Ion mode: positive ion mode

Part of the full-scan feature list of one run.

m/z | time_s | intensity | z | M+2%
437.387 | 918 | 7.0e1 | - | -
649.641 | 918 | 6.4e1 | - | -
241.890 | 918 | 5.7e1 | - | -
569.464 | 918 | 4.8e1 | - | -
557.177 | 918 | 4.8e1 | - | -
458.470 | 918 | 4.5e1 | - | -
673.641 | 918 | 3.8e1 | - | -
610.617 | 918 | 1.1e2 | - | -
498.406 | 918 | 1.1e2 | - | -
540.454 | 918 | 1.0e2 | - | -
554.466 | 918 | 9.8e1 | - | -
633.613 | 918 | 8.3e1 | - | -
609.608 | 918 | 7.1e1 | - | -
520.146 | 918 | 7.1e1 | - | -
654.605 | 918 | 6.7e1 | - | -
703.541 | 918 | 4.9e1 | - | -
665.681 | 918 | 4.1e1 | - | -
568.195 | 919 | 1.6e2 | 1 | -
596.613 | 919 | 1.3e2 | - | -
519.146 | 919 | 1.3e2 | - | -
463.402 | 919 | 9.9e1 | - | -
595.599 | 919 | 9.5e1 | - | -
537.155 | 919 | 8.7e1 | - | -
426.410 | 919 | 7.9e1 | - | -
500.422 | 919 | 7.8e1 | - | -
559.138 | 919 | 7.4e1 | - | -
486.406 | 919 | 6.9e1 | - | -
446.362 | 919 | 6.0e1 | - | -
761.484 | 919 | 5.9e1 | - | -
783.460 | 919 | 5.6e1 | - | -
357.271 | 919 | 5.3e1 | - | -
625.267 | 919 | 4.3e1 | - | -
641.264 | 919 | 4.2e1 | - | -
560.131 | 919 | 4.2e1 | - | -
355.076 | 919 | 4.1e1 | - | -
677.669 | 919 | 3.9e1 | - | -
256.923 | 919 | 3.8e1 | - | -
584.505 | 919 | 1.6e2 | - | -
526.438 | 919 | 1.4e2 | - | -
778.515 | 919 | 7.2e1 | 1 | -
613.554 | 919 | 6.5e1 | - | -
434.378 | 919 | 6.2e1 | - | -
688.676 | 919 | 6.0e1 | 1 | -
446.371 | 919 | 6.0e1 | - | -
521.149 | 919 | 5.5e1 | - | -
569.590 | 919 | 5.1e1 | - | -
270.285 | 919 | 4.6e1 | - | -
442.437 | 920 | 9.5e1 | - | -
527.438 | 920 | 8.3e1 | - | -
631.590 | 920 | 8.1e1 | - | -
568.478 | 920 | 6.8e1 | - | -
460.393 | 920 | 6.8e1 | - | -
397.348 | 920 | 6.6e1 | - | -
597.511 | 920 | 5.9e1 | - | -
790.586 | 920 | 5.9e1 | - | -
611.529 | 920 | 5.5e1 | - | -
500.527 | 920 | 5.3e1 | - | -
379.313 | 920 | 5.3e1 | - | -
223.069 | 920 | 5.2e1 | - | -
666.680 | 920 | 5.1e1 | - | -
675.661 | 920 | 4.9e1 | - | -
530.469 | 920 | 1.6e2 | - | -
592.270 | 920 | 1.5e2 | - | -
497.493 | 920 | 1.3e2 | - | -
112.523 | 920 | 1.3e2 | - | -
243.890 | 920 | 1.1e2 | - | -
555.447 | 920 | 6.7e1 | - | -
591.269 | 920 | 6.3e1 | - | -
338.352 | 920 | 4.9e1 | - | -
453.794 | 920 | 4.6e1 | - | -
680.592 | 920 | 4.3e1 | - | -
183.971 | 920 | 4.1e1 | - | -
453.423 | 921 | 9.1e1 | - | -
145.962 | 921 | 8.1e1 | - | -
684.620 | 921 | 7.7e1 | - | -
391.299 | 921 | 6.7e1 | - | -
637.640 | 921 | 5.9e1 | - | -
113.971 | 921 | 5.8e1 | - | -
586.521 | 921 | 1.5e2 | - | -
511.504 | 921 | 1.5e2 | - | -
517.455 | 921 | 9.5e1 | - | -
445.340 | 921 | 9.3e1 | - | -
363.291 | 921 | 5.2e1 | - | -
486.510 | 921 | 4.7e1 | - | -
659.632 | 921 | 4.7e1 | - | -
398.374 | 921 | 4.5e1 | - | -
697.606 | 921 | 4.1e1 | - | -
677.680 | 921 | 4.0e1 | - | -
291.257 | 921 | 3.8e1 | - | -
634.621 | 922 | 1.4e2 | - | -
526.430 | 922 | 1.3e2 | - | -
541.452 | 922 | 7.8e1 | - | -
629.464 | 922 | 4.9e1 | - | -
747.561 | 922 | 4.1e1 | - | -
542.462 | 922 | 1.5e2 | - | -
589.539 | 922 | 1.0e2 | - | -
449.387 | 922 | 7.5e1 | - | -
514.533 | 922 | 6.5e1 | - | -
596.497 | 922 | 6.2e1 | - | -
597.619 | 922 | 5.4e1 | - | -
